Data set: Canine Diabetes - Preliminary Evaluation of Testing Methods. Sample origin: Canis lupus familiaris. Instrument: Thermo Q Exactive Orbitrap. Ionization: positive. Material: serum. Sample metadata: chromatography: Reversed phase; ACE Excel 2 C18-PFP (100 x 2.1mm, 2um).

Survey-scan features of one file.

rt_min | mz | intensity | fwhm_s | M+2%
14.66 | 312.6602 | 2.8e5 | 8 | -
14.66 | 487.3595 | 9.7e4 | 12 | -
14.66 | 83.0800 | 8.8e4 | 10 | -
14.68 | 482.4039 | 5.5e5 | 10 | -
14.68 | 646.2777 | 9.1e4 | 12 | -
14.69 | 90.5258 | 4.0e5 | 40 | -
14.70 | 229.5823 | 4.1e5 | 4 | -
14.70 | 313.1425 | 3.5e5 | 3 | -
14.70 | 275.2573 | 1.7e5 | 3 | -
14.70 | 297.2398 | 1.4e5 | 4 | -
14.70 | 210.0666 | 1.1e5 | 3 | -
14.72 | 205.0854 | 9.0e5 | 4 | -
14.72 | 209.0690 | 2.7e5 | 4 | -
14.72 | 230.5796 | 1.6e5 | 3 | -
14.72 | 190.0495 | 1.1e5 | 3 | -
14.72 | 301.1401 | 9.1e4 | 3 | -
14.72 | 283.2624 | 8.6e4 | 6 | -
14.73 | 89.5066 | 6.0e5 | 9 | -
14.73 | 380.3357 | 5.0e5 | 3 | -
14.73 | 550.3854 | 3.4e5 | 6 | -
14.73 | 228.2316 | 2.5e5 | 5 | -
14.73 | 385.2913 | 1.9e5 | 3 | -
14.73 | 363.3090 | 1.9e5 | 3 | -
14.73 | 466.3287 | 1.4e5 | 5 | -
14.73 | 92.0063 | 1.0e5 | 12 | -
14.74 | 227.2000 | 1.0e5 | 13 | -
14.76 | 438.3779 | 8.7e5 | 8 | 4
14.76 | 443.3333 | 3.2e5 | 10 | -
14.77 | 421.3509 | 1.3e5 | 10 | -
14.77 | 729.5882 | 9.4e4 | 69 | -
14.80 | 256.2991 | 3.3e5 | 15 | -
14.80 | 92.5031 | 2.6e5 | 46 | -
14.80 | 112.0492 | 1.2e5 | 7 | -
14.81 | 336.3096 | 6.2e5 | 4 | -
14.81 | 445.1189 | 5.2e5 | 4 | 28
14.81 | 463.1294 | 5.1e5 | 4 | -
14.81 | 480.1562 | 4.2e5 | 4 | 27
14.81 | 341.2651 | 4.0e5 | 3 | -
14.81 | 485.1113 | 3.1e5 | 3 | 30
14.81 | 319.2831 | 3.0e5 | 3 | -
14.81 | 464.1304 | 2.6e5 | 3 | -
14.81 | 223.0626 | 1.7e5 | 5 | -
14.81 | 465.1285 | 1.6e5 | 3 | -
14.81 | 190.0709 | 1.6e5 | 4 | -
14.81 | 371.1005 | 1.1e5 | 4 | -
14.81 | 297.0816 | 1.1e5 | 3 | -
14.81 | 149.0447 | 9.2e4 | 4 | -
14.81 | 87.0916 | 7.8e4 | 16 | -
14.82 | 89.0081 | 5.0e5 | 18 | -
14.82 | 91.0083 | 3.0e5 | 29 | -
14.82 | 343.2845 | 1.7e5 | 110 | -
14.82 | 418.7480 | 9.4e4 | 20 | -
14.84 | 399.3069 | 4.4e5 | 9 | -
14.84 | 377.3250 | 3.4e5 | 9 | -
14.85 | 286.3096 | 3.4e5 | 5 | -
14.85 | 526.4296 | 8.8e4 | 8 | -
14.86 | 81.5204 | 2.8e5 | 3 | -
14.86 | 352.2897 | 8.4e4 | 35 | -
14.88 | 638.4014 | 2.7e5 | 4 | -
14.88 | 704.5752 | 1.1e5 | 59 | -
14.89 | 424.3409 | 7.3e5 | 5 | -
14.89 | 113.0705 | 4.3e5 | 7 | -
14.89 | 128.1180 | 2.4e5 | 5 | -
14.89 | 140.0679 | 2.0e5 | 17 | -
14.89 | 140.0816 | 1.7e5 | 9 | -
14.89 | 115.0862 | 8.0e4 | 16 | -
14.90 | 81.5204 | 2.6e5 | 27 | -
14.90 | 111.0538 | 1.5e5 | 10 | -
14.91 | 355.2807 | 5.2e5 | 7 | -
14.91 | 703.5694 | 2.3e5 | 207 | -
14.91 | 275.2573 | 2.1e5 | 4 | -
14.91 | 297.2396 | 1.6e5 | 3 | -
14.93 | 89.5066 | 5.8e5 | 6 | -
14.93 | 333.2987 | 4.5e5 | 7 | -
14.93 | 101.0115 | 8.2e4 | 13 | -
14.94 | 71.0847 | 1.5e5 | 3 | -
14.94 | 510.3907 | 1.3e5 | 7 | -
14.95 | 111.0385 | 4.4e5 | 5 | -
14.95 | 304.2982 | 3.2e5 | 3 | -
14.95 | 110.0231 | 2.8e5 | 8 | -
14.95 | 242.6773 | 1.9e5 | 5 | -
14.95 | 299.2561 | 1.8e5 | 4 | -
14.96 | 574.5755 | 1.4e5 | 5 | -
14.96 | 85.1008 | 1.3e5 | 5 | -
14.96 | 120.5271 | 9.9e4 | 6 | -
14.98 | 120.0253 | 9.0e5 | 9 | -
14.98 | 121.0231 | 3.4e5 | 9 | -
14.98 | 84.0574 | 2.1e5 | 5 | -
14.98 | 108.5176 | 2.1e5 | 133 | -
14.98 | 813.6842 | 1.3e5 | 58 | -
14.98 | 114.5179 | 9.5e4 | 23 | -
14.99 | 111.5187 | 8.8e5 | 25 | -
14.99 | 74.0600 | 4.6e5 | 32 | -
14.99 | 922.8553 | 1.1e5 | 8 | 23
15.00 | 839.6336 | 1.4e5 | 142 | -
15.00 | 241.8844 | 1.2e5 | 6 | -
15.01 | 813.6164 | 3.7e5 | 141 | -
15.01 | 92.0062 | 9.6e4 | 9 | -
15.03 | 199.1686 | 4.6e5 | 4 | -
15.03 | 111.1165 | 2.5e5 | 4 | -
15.04 | 109.0225 | 3.2e5 | 53 | -
15.04 | 110.9907 | 2.6e5 | 13 | -
15.04 | 311.2547 | 9.6e4 | 6 | -
15.04 | 207.0172 | 9.0e4 | 140 | -
15.04 | 365.2971 | 7.9e4 | 2 | -
15.05 | 89.5067 | 4.4e5 | 5 | -
15.05 | 421.7643 | 2.2e5 | 74 | -
15.05 | 289.2730 | 1.0e5 | 6 | -
15.06 | 112.0489 | 1.2e5 | 27 | -
15.08 | 299.2568 | 1.4e5 | 5 | -
15.08 | 422.7623 | 1.1e5 | 48 | -
15.09 | 92.0061 | 1.3e5 | 9 | -
15.09 | 399.3068 | 1.1e5 | 8 | -
15.12 | 349.1997 | 2.3e5 | 4 | -
15.12 | 371.1817 | 2.1e5 | 5 | -
15.13 | 300.2887 | 4.5e5 | 3 | -
15.13 | 89.5065 | 4.5e5 | 7 | -
15.13 | 650.4373 | 1.7e5 | 10 | -
15.13 | 114.5179 | 8.0e4 | 7 | -
15.15 | 92.5031 | 2.5e5 | 18 | -
15.15 | 418.2486 | 8.0e4 | 46 | -
15.17 | 280.2625 | 1.8e5 | 4 | -
15.17 | 94.0400 | 8.7e4 | 45 | -
15.18 | 443.2394 | 3.0e5 | 4 | -
15.18 | 438.2836 | 1.9e5 | 4 | -
15.18 | 143.1062 | 8.5e4 | 5 | -
15.18 | 421.2463 | 8.2e4 | 10 | -
15.20 | 125.0959 | 4.1e5 | 4 | -
15.20 | 279.1584 | 1.6e5 | 5 | -
15.22 | 419.7470 | 3.5e5 | 91 | -
15.22 | 538.3854 | 3.2e5 | 5 | -
15.22 | 420.7439 | 1.6e5 | 70 | -
15.22 | 438.3776 | 9.6e4 | 4 | -
15.22 | 92.0061 | 7.9e4 | 5 | -
15.24 | 407.2779 | 7.0e5 | 3 | -
15.24 | 89.5066 | 4.5e5 | 5 | -
15.24 | 429.2599 | 3.4e5 | 3 | -
15.24 | 149.0229 | 2.2e5 | 5 | -
15.24 | 424.3046 | 1.7e5 | 3 | -
15.25 | 432.7550 | 1.3e5 | 70 | -
15.26 | 110.9884 | 2.8e5 | 14 | -
15.28 | 89.0080 | 4.5e5 | 6 | -
15.28 | 356.3510 | 2.7e5 | 3 | -
15.29 | 92.0060 | 1.0e5 | 6 | -
15.32 | 394.3527 | 1.6e5 | 4 | -
15.32 | 421.2457 | 8.2e4 | 9 | -
15.33 | 131.0814 | 9.5e4 | 5 | -
15.34 | 103.0865 | 7.7e5 | 7 | -
15.35 | 89.0081 | 4.8e5 | 7 | -
15.35 | 89.5066 | 3.7e5 | 7 | -
15.35 | 356.3513 | 2.5e5 | 4 | -
15.35 | 111.0526 | 2.4e5 | 7 | -
15.35 | 338.3406 | 1.9e5 | 4 | -
15.35 | 420.2470 | 1.8e5 | 61 | -
15.35 | 422.2652 | 1.2e5 | 28 | -
15.35 | 407.3449 | 9.0e4 | 12 | -
15.35 | 378.3327 | 8.8e4 | 4 | -
15.37 | 622.4066 | 2.8e5 | 12 | -
15.37 | 433.7577 | 8.2e4 | 24 | -
15.39 | 87.0916 | 2.2e5 | 3 | -
15.42 | 350.3253 | 1.7e5 | 5 | -
15.42 | 355.2810 | 9.2e4 | 6 | -
15.43 | 92.0063 | 1.1e5 | 12 | -
15.44 | 812.6136 | 7.0e5 | 158 | -
15.44 | 89.0080 | 4.5e5 | 3 | -
15.44 | 838.6299 | 2.6e5 | 141 | -
15.46 | 279.2312 | 6.2e5 | 3 | -
15.46 | 335.1505 | 5.8e5 | 4 | 32
15.46 | 89.5066 | 3.5e5 | 6 | -
15.46 | 814.6207 | 1.1e5 | 140 | -
15.47 | 81.0447 | 3.9e5 | 17 | -
15.47 | 279.1583 | 2.1e5 | 5 | -
15.47 | 407.2782 | 1.7e5 | 4 | -
15.47 | 84.0553 | 8.8e4 | 16 | -
15.48 | 626.0872 | 5.5e5 | 4 | -
15.48 | 628.0853 | 2.0e5 | 3 | -
15.48 | 403.0467 | 1.8e5 | 3 | -
15.48 | 149.0229 | 1.7e5 | 5 | -
15.48 | 404.0449 | 1.6e5 | 3 | -
15.48 | 429.2602 | 1.2e5 | 4 | -
15.51 | 91.0083 | 3.0e5 | 6 | -
15.55 | 89.5066 | 3.8e5 | 5 | -
15.55 | 256.2992 | 9.8e4 | 9 | -
15.56 | 81.5203 | 1.8e5 | 5 | -
15.56 | 338.1234 | 9.1e4 | 3 | -
15.57 | 70.9910 | 1.8e5 | 54 | -
15.59 | 311.2936 | 1.0e5 | 4 | -
15.60 | 452.2391 | 2.9e5 | 29 | -
15.60 | 856.5830 | 1.0e5 | 45 | -
15.60 | 92.0063 | 9.9e4 | 7 | -
15.60 | 478.3290 | 8.7e4 | 54 | -
15.61 | 442.4065 | 9.2e4 | 62 | -
15.63 | 81.5203 | 1.5e5 | 7 | -
15.65 | 89.0081 | 4.2e5 | 13 | -
15.65 | 559.1296 | 2.4e5 | 4 | 29
15.65 | 520.1384 | 1.2e5 | 4 | -
15.66 | 554.1746 | 9.4e5 | 5 | 33
15.66 | 89.5066 | 4.0e5 | 14 | -
15.66 | 371.0999 | 3.0e5 | 4 | -
15.66 | 519.1376 | 1.7e5 | 4 | -
